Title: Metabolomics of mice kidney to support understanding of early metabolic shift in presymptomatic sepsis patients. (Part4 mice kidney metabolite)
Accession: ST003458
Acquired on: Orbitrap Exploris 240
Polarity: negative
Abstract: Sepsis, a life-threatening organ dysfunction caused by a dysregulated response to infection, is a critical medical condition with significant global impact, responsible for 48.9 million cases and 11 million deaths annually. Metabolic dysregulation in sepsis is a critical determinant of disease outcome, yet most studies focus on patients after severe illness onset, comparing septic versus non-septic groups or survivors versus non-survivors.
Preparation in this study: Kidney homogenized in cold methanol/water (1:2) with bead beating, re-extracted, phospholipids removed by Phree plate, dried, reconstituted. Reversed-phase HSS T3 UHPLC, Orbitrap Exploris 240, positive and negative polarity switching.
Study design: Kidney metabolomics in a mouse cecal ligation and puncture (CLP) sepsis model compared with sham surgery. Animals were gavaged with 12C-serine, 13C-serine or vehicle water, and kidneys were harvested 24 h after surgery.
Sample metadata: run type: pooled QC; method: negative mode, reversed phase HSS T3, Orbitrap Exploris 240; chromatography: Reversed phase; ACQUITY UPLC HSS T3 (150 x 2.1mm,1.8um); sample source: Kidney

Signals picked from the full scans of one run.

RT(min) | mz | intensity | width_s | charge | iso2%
6.89 | 703.869 | 1.2e5 | 3 | 2 | -
6.89 | 501.197 | 9.7e4 | 3 | - | -
6.89 | 521.298 | 9.6e4 | 4 | - | -
6.89 | 387.204 | 7.2e4 | 3 | - | -
6.89 | 189.077 | 5.8e4 | 3 | - | -
6.91 | 314.209 | 3.5e5 | 3 | - | -
6.91 | 289.140 | 2.8e5 | 3 | - | -
6.91 | 330.203 | 2.7e5 | 3 | 1 | -
6.91 | 214.108 | 1.9e5 | 4 | - | -
6.91 | 357.128 | 1.6e5 | 3 | - | -
6.91 | 243.135 | 1.5e5 | 4 | - | -
6.91 | 444.196 | 7.7e4 | 5 | - | -
6.91 | 198.114 | 7.2e4 | 4 | - | -
6.91 | 883.427 | 6.0e4 | 3 | - | -
6.91 | 586.271 | 5.9e4 | 5 | - | -
6.92 | 650.814 | 3.3e5 | 3 | 2 | -
6.92 | 564.317 | 3.1e5 | 3 | 1 | 27
6.92 | 642.333 | 2.9e5 | 3 | 1 | -
6.92 | 454.267 | 2.7e5 | 3 | - | -
6.92 | 528.341 | 2.1e5 | 3 | - | -
6.92 | 516.286 | 1.7e5 | 3 | - | -
6.92 | 658.321 | 1.7e5 | 3 | - | -
6.92 | 591.336 | 1.6e5 | 3 | - | -
6.92 | 574.346 | 8.7e4 | 3 | - | -
6.92 | 556.775 | 7.7e4 | 3 | - | -
6.93 | 600.290 | 3.1e5 | 3 | 2 | -
6.93 | 515.234 | 2.7e5 | 9 | 1 | -
6.93 | 626.352 | 2.3e5 | 3 | 1 | -
6.93 | 405.214 | 1.9e5 | 5 | - | -
6.93 | 740.345 | 1.9e5 | 3 | - | -
6.93 | 430.160 | 1.8e5 | 3 | - | -
6.93 | 648.292 | 1.8e5 | 3 | 1 | -
6.93 | 675.311 | 1.7e5 | 3 | - | -
6.93 | 372.214 | 1.7e5 | 5 | - | -
6.93 | 726.308 | 1.6e5 | 3 | - | -
6.93 | 206.082 | 1.6e5 | 3 | - | -
6.93 | 360.196 | 1.4e5 | 3 | - | -
6.93 | 461.089 | 1.4e5 | 2 | - | -
6.93 | 437.217 | 1.3e5 | 8 | - | -
6.93 | 174.056 | 1.3e5 | 3 | - | -
6.93 | 414.186 | 9.4e4 | 3 | - | -
6.93 | 159.066 | 9.3e4 | 3 | - | -
6.93 | 671.298 | 8.8e4 | 3 | - | -
6.93 | 447.246 | 7.2e4 | 7 | - | -
6.93 | 445.210 | 6.4e4 | 3 | - | -
6.93 | 934.465 | 5.6e4 | 3 | - | -
6.93 | 628.316 | 5.5e4 | 5 | - | -
6.94 | 529.250 | 2.7e5 | 3 | 1 | -
6.94 | 358.198 | 2.4e5 | 3 | - | -
6.94 | 348.193 | 2.3e5 | 3 | - | -
6.94 | 762.384 | 1.8e5 | 3 | 1 | -
6.94 | 344.219 | 1.8e5 | 6 | - | -
6.94 | 451.233 | 1.5e5 | 3 | - | -
6.94 | 415.256 | 1.5e5 | 3 | - | -
6.94 | 543.228 | 1.2e5 | 4 | - | -
6.94 | 478.252 | 1.0e5 | 3 | - | -
6.94 | 747.354 | 1.0e5 | 3 | - | -
6.94 | 744.361 | 8.7e4 | 4 | - | -
6.94 | 465.213 | 6.7e4 | 3 | - | -
6.94 | 492.230 | 6.3e4 | 3 | - | -
6.94 | 479.251 | 6.0e4 | 5 | - | -
6.95 | 433.246 | 3.8e5 | 3 | 1 | -
6.95 | 660.842 | 2.2e5 | 3 | 2 | -
6.95 | 201.113 | 2.1e5 | 3 | - | -
6.95 | 547.239 | 1.9e5 | 3 | - | -
6.95 | 384.175 | 1.4e5 | 3 | - | -
6.95 | 274.166 | 1.4e5 | 3 | - | -
6.95 | 683.844 | 1.3e5 | 3 | 2 | -
6.95 | 406.198 | 1.1e5 | 3 | - | -
6.95 | 469.223 | 1.1e5 | 3 | - | -
6.95 | 496.242 | 5.3e4 | 3 | - | -
6.96 | 827.882 | 2.2e5 | 3 | 2 | -
6.96 | 506.212 | 1.1e5 | 3 | 1 | -
6.96 | 438.224 | 8.9e4 | 4 | - | -
6.96 | 653.801 | 8.2e4 | 3 | 2 | -
6.96 | 164.035 | 6.8e4 | 3 | - | -
6.97 | 563.234 | 3.5e5 | 3 | 1 | -
6.97 | 792.363 | 2.8e5 | 4 | 2 | -
6.97 | 758.384 | 2.6e5 | 3 | - | -
6.97 | 378.203 | 2.4e5 | 3 | 1 | -
6.97 | 485.218 | 2.1e5 | 3 | 1 | 30
6.97 | 616.310 | 1.7e5 | 3 | - | -
6.97 | 362.209 | 1.6e5 | 3 | - | -
6.97 | 391.199 | 1.1e5 | 4 | - | -
6.97 | 512.236 | 1.1e5 | 3 | - | -
6.97 | 433.192 | 9.8e4 | 3 | - | -
6.97 | 473.199 | 9.8e4 | 3 | - | -
6.97 | 545.228 | 9.6e4 | 5 | - | -
6.97 | 242.140 | 9.4e4 | 3 | - | -
6.97 | 508.223 | 9.2e4 | 3 | - | -
6.97 | 492.196 | 8.6e4 | 3 | - | -
6.97 | 389.162 | 8.5e4 | 3 | - | -
6.97 | 495.246 | 8.4e4 | 3 | - | -
6.97 | 660.337 | 8.3e4 | 3 | - | -
6.98 | 364.188 | 2.8e5 | 3 | 1 | -
6.98 | 471.202 | 2.6e5 | 3 | - | -
6.98 | 435.225 | 2.4e5 | 3 | - | -
6.98 | 236.093 | 2.3e5 | 3 | - | -
6.98 | 245.096 | 1.8e5 | 3 | - | -
6.98 | 867.458 | 1.6e5 | 3 | - | -
6.98 | 498.221 | 1.5e5 | 3 | - | -
6.98 | 481.230 | 1.3e5 | 3 | - | -
6.98 | 280.952 | 1.1e5 | 2 | - | -
6.98 | 406.235 | 9.7e4 | 6 | - | -
6.98 | 577.267 | 7.2e4 | 3 | - | -
6.98 | 458.212 | 6.8e4 | 10 | - | -
6.99 | 586.382 | 3.4e5 | 3 | 1 | -
6.99 | 334.177 | 1.9e5 | 3 | - | -
6.99 | 756.524 | 1.7e5 | 3 | 1 | -
6.99 | 752.334 | 1.7e5 | 3 | 2 | -
6.99 | 498.330 | 1.1e5 | 3 | - | -
6.99 | 318.192 | 1.0e5 | 3 | - | -
6.99 | 199.043 | 8.0e4 | 3 | - | -
6.99 | 303.135 | 7.4e4 | 2 | - | -
6.99 | 399.261 | 6.6e4 | 5 | - | -
6.99 | 240.085 | 6.5e4 | 3 | - | -
6.99 | 612.322 | 6.0e4 | 3 | - | -
7.00 | 378.217 | 2.4e5 | 3 | 1 | 41
7.00 | 350.151 | 2.4e5 | 3 | - | -
7.00 | 685.487 | 2.2e5 | 3 | - | -
7.00 | 684.358 | 1.7e5 | 3 | 1 | -
7.00 | 405.235 | 1.7e5 | 3 | - | -
7.00 | 180.989 | 1.1e5 | 4 | - | -
7.00 | 127.076 | 9.4e4 | 3 | - | -
7.00 | 401.221 | 8.6e4 | 3 | - | -
7.00 | 317.020 | 7.0e4 | 4 | - | -
7.00 | 442.165 | 6.9e4 | 3 | - | -
7.00 | 196.025 | 6.6e4 | 3 | - | -
7.00 | 827.944 | 5.4e4 | 3 | - | -
7.00 | 410.228 | 5.4e4 | 3 | - | -
7.02 | 244.985 | 2.2e5 | 5 | - | -
7.02 | 429.272 | 6.6e4 | 3 | - | -
7.02 | 770.368 | 6.5e4 | 3 | 2 | -
7.02 | 448.170 | 6.5e4 | 3 | - | -
7.02 | 103.040 | 6.3e4 | 6 | - | -
7.03 | 503.180 | 3.1e5 | 3 | - | -
7.03 | 425.163 | 2.3e5 | 3 | - | -
7.03 | 204.067 | 1.7e5 | 3 | - | -
7.03 | 389.186 | 1.6e5 | 3 | - | -
7.03 | 644.345 | 1.5e5 | 3 | - | -
7.03 | 452.182 | 1.4e5 | 3 | - | -
7.03 | 443.288 | 1.4e5 | 3 | 1 | -
7.03 | 427.160 | 8.1e4 | 3 | - | -
7.03 | 519.208 | 7.8e4 | 2 | - | -
7.03 | 435.192 | 6.5e4 | 3 | - | -
7.03 | 557.281 | 6.3e4 | 3 | - | -
7.03 | 137.024 | 5.6e4 | 3 | - | -
7.03 | 688.299 | 5.5e4 | 3 | - | -
7.04 | 488.205 | 1.4e5 | 3 | - | -
7.04 | 559.242 | 8.8e4 | 3 | - | -
7.04 | 439.293 | 7.8e4 | 5 | - | -
7.04 | 476.201 | 7.8e4 | 3 | - | -
7.04 | 398.185 | 7.3e4 | 3 | - | -
7.04 | 408.214 | 6.7e4 | 3 | - | -
7.04 | 303.102 | 5.8e4 | 3 | - | -
7.04 | 261.134 | 5.5e4 | 3 | - | -
7.05 | 374.212 | 2.7e5 | 3 | 1 | -
7.05 | 217.108 | 2.4e5 | 4 | 1 | -
7.05 | 822.404 | 1.3e5 | 3 | 1 | -
7.05 | 157.087 | 6.5e4 | 4 | - | -
7.05 | 225.008 | 6.4e4 | 3 | - | -
7.06 | 557.330 | 4.1e5 | 3 | 1 | -
7.06 | 812.376 | 9.3e4 | 3 | - | -
7.06 | 182.989 | 8.6e4 | 11 | - | -
7.06 | 204.030 | 6.1e4 | 3 | - | -
7.06 | 563.234 | 6.0e4 | 3 | - | -
7.06 | 839.395 | 5.6e4 | 3 | - | -
7.07 | 901.417 | 2.7e5 | 3 | 2 | -
7.07 | 392.183 | 9.4e4 | 3 | - | -
7.07 | 463.220 | 9.4e4 | 3 | - | -
7.07 | 285.080 | 7.1e4 | 3 | - | -
7.07 | 531.208 | 6.3e4 | 3 | - | -
7.07 | 487.306 | 6.1e4 | 3 | - | -
7.07 | 497.335 | 6.0e4 | 3 | - | -
7.07 | 514.325 | 5.6e4 | 3 | - | -
7.08 | 555.301 | 1.5e5 | 3 | 1 | -
7.08 | 405.215 | 1.1e5 | 3 | - | -
7.08 | 584.292 | 7.4e4 | 3 | - | -
7.08 | 506.275 | 5.7e4 | 3 | - | -
7.09 | 144.045 | 3.2e5 | 3 | - | -
7.09 | 447.261 | 1.9e5 | 3 | 1 | -
7.09 | 836.410 | 1.4e5 | 2 | 2 | -
7.09 | 230.986 | 1.1e5 | 3 | - | -
7.09 | 363.166 | 9.3e4 | 3 | - | -
7.09 | 255.088 | 8.5e4 | 3 | - | -
7.09 | 754.406 | 7.0e4 | 2 | 2 | -
7.09 | 516.305 | 6.6e4 | 3 | - | -
7.09 | 470.298 | 6.5e4 | 3 | - | -
7.10 | 483.238 | 3.4e5 | 3 | 1 | 28
7.10 | 227.092 | 2.7e5 | 3 | - | -
7.10 | 493.267 | 2.5e5 | 3 | 1 | -
7.10 | 510.257 | 1.9e5 | 3 | 1 | -
7.10 | 378.203 | 1.0e5 | 3 | - | -
7.10 | 506.245 | 9.3e4 | 3 | 1 | -
7.10 | 776.893 | 5.9e4 | 2 | - | -
7.12 | 261.134 | 2.7e5 | 3 | - | -
7.12 | 184.098 | 8.6e4 | 3 | - | -
7.12 | 642.334 | 8.4e4 | 3 | - | -
7.12 | 574.347 | 7.0e4 | 3 | - | -
7.12 | 564.317 | 6.0e4 | 3 | - | -
